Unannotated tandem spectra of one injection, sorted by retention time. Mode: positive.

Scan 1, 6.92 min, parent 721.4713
103.040: 6, 184.074: 30, 217.187: 6, 275.108: 5, 293.116: 6, 357.276: 5,
413.327: 7, 663.465: 92, 664.469: 33, 665.470: 6, 717.525: 11, 718.525: 13,
718.595: 6, 719.537: 8, 721.470: 999

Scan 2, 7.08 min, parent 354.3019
75.026: 231, 77.004: 204, 91.054: 143, 97.102: 163, 109.102: 428, 111.065: 150,
125.096: 190, 129.050: 156, 145.099: 136, 153.125: 163, 173.134: 245, 184.075: 741,
185.070: 204, 201.178: 258, 203.071: 156, 203.191: 224, 205.195: 163, 209.155: 150,
264.274: 204, 293.201: 251, 293.247: 136, 298.327: 170, 303.274: 204, 313.293: 564,
314.298: 313, 320.295: 197, 331.301: 999, 332.311: 224, 334.298: 136, 338.307: 163,
338.347: 217, 343.357: 204, 345.246: 156, 347.252: 211, 350.323: 143, 352.355: 143

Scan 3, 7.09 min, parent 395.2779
81.072: 92, 89.058: 55, 114.066: 66, 119.084: 77, 120.997: 55, 133.102: 123,
153.125: 69, 161.097: 49, 165.161: 72, 193.152: 46, 195.097: 57, 197.126: 72,
203.174: 60, 265.212: 46, 276.285: 98, 287.029: 52, 307.291: 52, 320.935: 52,
321.267: 52, 327.268: 106, 332.310: 75, 337.175: 72, 350.336: 66, 365.862: 109,
375.284: 46, 377.283: 60, 377.318: 181, 378.327: 75, 382.781: 52, 393.199: 63,
393.284: 109, 393.345: 69, 393.383: 46, 395.279: 999

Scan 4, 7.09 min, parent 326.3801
77.006: 44, 93.071: 37, 95.085: 49, 109.090: 54, 120.995: 49, 153.110: 35,
186.218: 72, 188.225: 32, 207.217: 44, 212.235: 35, 252.151: 59, 269.069: 54,
286.316: 47, 307.225: 39, 309.293: 39, 310.311: 27, 324.226: 52, 324.274: 51,
326.379: 999

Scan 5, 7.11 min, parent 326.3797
83.085: 39, 98.985: 26, 99.119: 32, 117.005: 28, 121.099: 25, 133.088: 28,
145.104: 35, 153.090: 28, 161.103: 30, 163.153: 28, 165.119: 21, 169.124: 34,
184.202: 21, 186.220: 86, 189.096: 50, 197.134: 24, 247.167: 25, 254.285: 32,
265.254: 26, 266.252: 43, 282.276: 44, 286.305: 78, 291.027: 19, 307.196: 32,
309.292: 21, 311.293: 18, 326.378: 999

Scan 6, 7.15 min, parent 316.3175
76.978: 115, 97.100: 80, 98.108: 75, 109.104: 98, 131.087: 69, 175.090: 75,
179.141: 77, 182.898: 115, 202.165: 66, 212.099: 63, 213.129: 92, 254.289: 63,
256.117: 86, 256.266: 60, 267.272: 60, 268.301: 80, 280.299: 149, 298.314: 732,
299.316: 152, 314.198: 46, 314.320: 63, 314.349: 60, 316.320: 999

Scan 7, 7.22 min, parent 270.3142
123.119: 119, 148.085: 88, 157.103: 81, 184.074: 75, 189.164: 58, 196.113: 95,
226.255: 58, 229.223: 125, 248.234: 64, 251.205: 98, 270.317: 999

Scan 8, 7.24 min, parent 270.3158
95.085: 205, 121.105: 130, 159.043: 85, 159.064: 65, 211.109: 61, 226.090: 55,
230.136: 61, 241.219: 75, 270.319: 999

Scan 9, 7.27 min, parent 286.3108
97.065: 49, 126.098: 81, 159.044: 54, 172.109: 114, 174.959: 54, 189.968: 79,
199.163: 49, 205.138: 68, 206.114: 52, 223.127: 65, 226.218: 60, 241.111: 109,
243.230: 242, 244.108: 76, 244.146: 52, 244.239: 136, 261.246: 81, 262.246: 128,
268.302: 348, 269.125: 46, 269.290: 68, 286.312: 999

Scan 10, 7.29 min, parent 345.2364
95.072: 38, 99.084: 44, 147.128: 75, 185.074: 59, 187.149: 67, 222.185: 34,
256.282: 46, 259.888: 48, 265.707: 40, 283.095: 42, 327.257: 54, 327.299: 57,
328.199: 40, 343.212: 38, 343.265: 65, 343.307: 115, 345.239: 999

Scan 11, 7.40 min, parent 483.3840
86.103: 47, 101.059: 46, 103.036: 47, 111.119: 47, 130.087: 51, 133.087: 58,
139.108: 47, 147.120: 81, 161.095: 40, 169.118: 39, 177.116: 69, 195.089: 60,
196.141: 56, 201.126: 49, 210.115: 47, 243.290: 47, 263.196: 44, 271.708: 42,
284.151: 47, 335.663: 42, 335.761: 51, 354.310: 46, 384.258: 39, 434.493: 49,
443.293: 40, 449.366: 49, 455.214: 42, 467.352: 58, 468.345: 81, 480.354: 53,
480.406: 88, 480.840: 42, 481.312: 86, 481.357: 104, 481.558: 84, 483.378: 999

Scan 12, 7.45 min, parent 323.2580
97.061: 63, 97.103: 54, 109.102: 148, 121.101: 92, 126.105: 56, 131.092: 73,
135.115: 47, 137.132: 63, 139.108: 118, 151.108: 120, 151.146: 68, 162.055: 52,
201.166: 38, 217.994: 40, 279.229: 49, 281.208: 42, 305.250: 59, 306.238: 59,
309.908: 38, 321.183: 122, 321.304: 47, 323.256: 999

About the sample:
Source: Homo sapiens
Acquired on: maXis
Preparation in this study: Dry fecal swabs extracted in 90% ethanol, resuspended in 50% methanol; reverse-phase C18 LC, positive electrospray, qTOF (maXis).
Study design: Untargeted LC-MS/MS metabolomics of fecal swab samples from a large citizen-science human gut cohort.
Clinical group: unhealthy (not otherwise specified)
Material: feces
Extract: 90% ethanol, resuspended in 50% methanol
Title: AmericanGut3K dataset
